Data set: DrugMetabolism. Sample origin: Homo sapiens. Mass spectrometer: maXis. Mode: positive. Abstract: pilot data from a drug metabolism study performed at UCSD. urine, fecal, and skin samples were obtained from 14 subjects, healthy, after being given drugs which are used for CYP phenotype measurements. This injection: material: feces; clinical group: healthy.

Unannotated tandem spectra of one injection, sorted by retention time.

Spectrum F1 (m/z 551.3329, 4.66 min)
85.0961 9
89.0531 31
121.0602 14
124.0782 13
133.0813 38
165.0881 10
166.0896 13
177.1134 30
199.1238 18
210.1146 12
221.1374 13
232.1304 16
247.2024 13
291.2354 14
298.1709 12
333.2148 11
473.3443 36
548.3292 14
548.3895 35
548.8304 27
549.3405 13
551.3298 999

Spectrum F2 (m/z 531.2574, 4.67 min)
89.0539 16
133.0835 34
177.1123 18
451.3639 22
529.3172 737
531.2576 999

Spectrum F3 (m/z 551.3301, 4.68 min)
89.0534 22
133.0816 36
149.1006 8
155.0991 10
165.0889 20
175.0941 9
177.1089 33
188.0994 18
227.1950 18
265.1656 11
291.2294 24
451.3681 10
455.2540 9
473.3445 202
474.3495 50
540.3348 11
548.2858 11
548.3316 26
548.3840 61
548.8391 10
549.3824 31
551.3311 999

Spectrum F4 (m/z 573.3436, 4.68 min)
89.0557 37
131.0676 22
133.0834 81
155.0954 22
177.1130 23
188.1043 16
221.1366 32
254.1440 22
261.1113 15
287.1789 20
289.1849 15
291.2400 19
337.0954 15
455.3313 27
570.2674 26
570.3337 40
570.6688 99
570.8692 49
570.9913 88
571.3598 70
571.6720 19
573.3418 999

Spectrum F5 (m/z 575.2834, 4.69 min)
89.0519 15
133.0836 13
155.0970 9
177.1111 10
455.3351 9
572.3427 8
573.2576 9
573.3428 419
575.2838 999

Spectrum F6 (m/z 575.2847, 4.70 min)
89.0544 16
121.0614 6
133.0825 24
164.0643 6
177.1073 8
247.2052 10
330.2096 9
365.1440 8
371.1223 7
375.2513 6
451.3233 8
455.3369 16
495.3286 10
495.3848 47
496.3892 13
572.3031 9
572.4192 6
573.1661 8
573.2629 7
573.3450 217
573.3983 26
575.2841 999

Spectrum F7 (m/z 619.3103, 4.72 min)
247.9317 5
289.9404 8
319.2246 30
320.2300 17
329.9527 5
331.9530 7
337.1043 5
351.9589 7
393.9722 9
413.9743 6
455.9792 5
475.9922 14
477.9912 12
499.3587 25
500.3588 8
539.4139 13
540.0054 36
558.0103 14
617.2770 6
617.3710 51
619.3088 999

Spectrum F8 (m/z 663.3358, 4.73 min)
89.0554 7
133.0818 12
184.0720 7
365.1367 64
366.1375 6
543.3860 26
544.3944 5
583.4439 21
661.3976 14
661.4515 22
663.3354 999

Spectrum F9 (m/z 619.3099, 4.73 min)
89.0555 16
133.0830 28
177.1096 16
247.9327 10
248.9149 7
319.2235 85
320.2281 54
333.9478 7
371.2260 12
393.9648 17
455.9869 16
475.9962 18
477.9872 21
499.3607 24
539.4150 43
540.0045 75
540.4126 13
541.4263 9
558.0207 20
617.3679 33
617.4192 15
619.3094 999

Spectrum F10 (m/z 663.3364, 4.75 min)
89.0550 10
133.0811 27
177.1111 6
257.2433 5
319.2339 7
353.2151 6
365.1359 55
366.1385 10
543.3842 18
544.3907 13
562.4005 6
583.4424 38
584.4438 20
661.3973 14
661.4484 33
661.4982 5
663.3358 999

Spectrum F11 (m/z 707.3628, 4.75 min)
133.0816 9
337.1029 5
365.1368 8
413.1938 17
459.2850 7
587.4141 31
605.4182 6
606.4213 6
607.4348 7
627.4705 32
705.4196 18
705.4761 19
707.3629 999

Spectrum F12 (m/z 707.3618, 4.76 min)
133.0824 9
177.1096 6
283.1730 6
365.1403 28
366.1371 6
413.1936 52
414.1989 5
587.4127 16
588.4191 6
589.4282 8
607.4348 6
627.4617 25
628.4703 18
629.4812 7
704.4160 6
705.4193 15
705.4750 31
707.3629 999

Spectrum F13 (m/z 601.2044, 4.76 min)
133.0812 14
136.9236 6
163.0734 14
177.1032 6
189.0122 7
233.0770 44
311.2658 7
319.2292 6
349.1917 8
381.0949 55
382.1004 19
407.6707 6
479.1607 31
480.1685 10
517.3708 14
518.3709 31
563.3901 6
583.4289 9
597.3761 7
598.4071 17
599.3873 7
601.2034 999

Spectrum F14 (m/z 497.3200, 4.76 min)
89.0542 39
99.1120 27
111.1137 12
113.1171 13
124.0751 30
127.1446 15
133.0813 74
146.0905 16
155.0964 11
156.9253 10
177.1091 35
211.0476 9
221.1346 22
223.0964 9
232.1284 15
309.1982 9
327.2046 18
373.2050 11
395.2192 31
495.2879 12
495.3862 27
497.3189 999

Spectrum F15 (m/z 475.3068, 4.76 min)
89.0548 33
473.3445 999
475.3057 540

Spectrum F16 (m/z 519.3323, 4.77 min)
89.0529 20
516.3215 20
517.3708 999
519.3337 604

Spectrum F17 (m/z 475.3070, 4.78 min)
89.0534 18
133.0823 24
177.1125 31
472.3027 29
472.8048 21
473.3442 839
475.3067 999

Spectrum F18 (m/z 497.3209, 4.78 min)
89.0556 40
102.0635 12
113.1292 15
133.0831 67
134.0910 10
155.0978 13
166.0900 11
177.1085 31
199.1229 12
210.1187 13
221.1322 18
327.2063 17
395.2216 20
481.3833 10
486.8310 10
491.3323 12
494.2416 10
494.3119 29
494.8204 29
495.3413 18
495.3999 11
497.3189 999

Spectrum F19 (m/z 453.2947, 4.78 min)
85.0947 19
89.0537 28
102.0637 11
111.1116 12
127.1445 11
133.0813 70
155.0957 15
177.1129 18
188.1022 15
221.1368 15
265.1712 9
283.1772 10
311.2543 25
351.7153 12
413.1944 7
415.3301 7
450.2845 16
450.7873 38
451.2805 11
451.3075 15
451.3591 24
453.2929 999

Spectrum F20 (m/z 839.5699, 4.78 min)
133.0831 9
311.2475 6
413.1942 15
457.2279 7
545.2941 6
719.4947 5
733.9239 5
738.5037 16
739.4930 7
759.5508 10
802.5564 6
835.6146 21
836.6234 26
837.5571 11
839.5712 999

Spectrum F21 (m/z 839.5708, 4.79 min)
169.1972 5
521.4656 5
545.2692 5
738.5170 8
759.5618 7
835.6218 8
836.6290 8
839.5703 999

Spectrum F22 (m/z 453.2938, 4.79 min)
85.0949 7
89.0551 20
90.0590 6
102.0645 12
124.0775 6
125.1276 7
133.0812 54
154.0851 7
169.1907 9
177.1103 42
199.1231 11
227.0391 6
273.1822 9
279.2080 6
296.2236 7
311.2513 15
351.1991 10
379.2603 6
413.1938 8
450.2887 10
450.7855 31
453.2931 999

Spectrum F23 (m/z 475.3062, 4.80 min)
85.0969 23
89.0542 17
133.0811 45
155.1020 17
177.1099 20
199.1229 11
373.2089 14
399.3087 10
464.8201 12
472.3066 24
472.8134 12
473.3446 414
475.3071 999

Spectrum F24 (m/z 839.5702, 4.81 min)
135.0984 6
835.6294 7
836.6252 11
839.5703 999

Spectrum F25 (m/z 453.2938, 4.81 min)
80.0513 6
89.0575 12
99.1112 10
113.1255 9
127.1444 6
133.0807 17
155.1058 6
167.1127 6
177.1102 22
179.1159 6
199.1297 10
227.2371 5
269.0936 6
311.2531 20
318.6927 8
335.2037 6
397.2934 6
432.7576 6
442.3086 9
450.7864 24
451.3220 12
453.2929 999

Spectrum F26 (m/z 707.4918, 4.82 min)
704.5344 6
707.4913 999

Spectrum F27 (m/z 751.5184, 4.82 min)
749.4460 5
749.5551 6
751.5177 999

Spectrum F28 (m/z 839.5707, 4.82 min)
835.6196 14
839.5706 999

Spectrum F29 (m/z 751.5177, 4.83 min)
751.5179 999

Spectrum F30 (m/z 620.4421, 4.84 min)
287.9478 15
331.9512 18
393.9651 17
455.9868 24
477.9937 29
540.0083 62
558.0132 17
620.4422 999
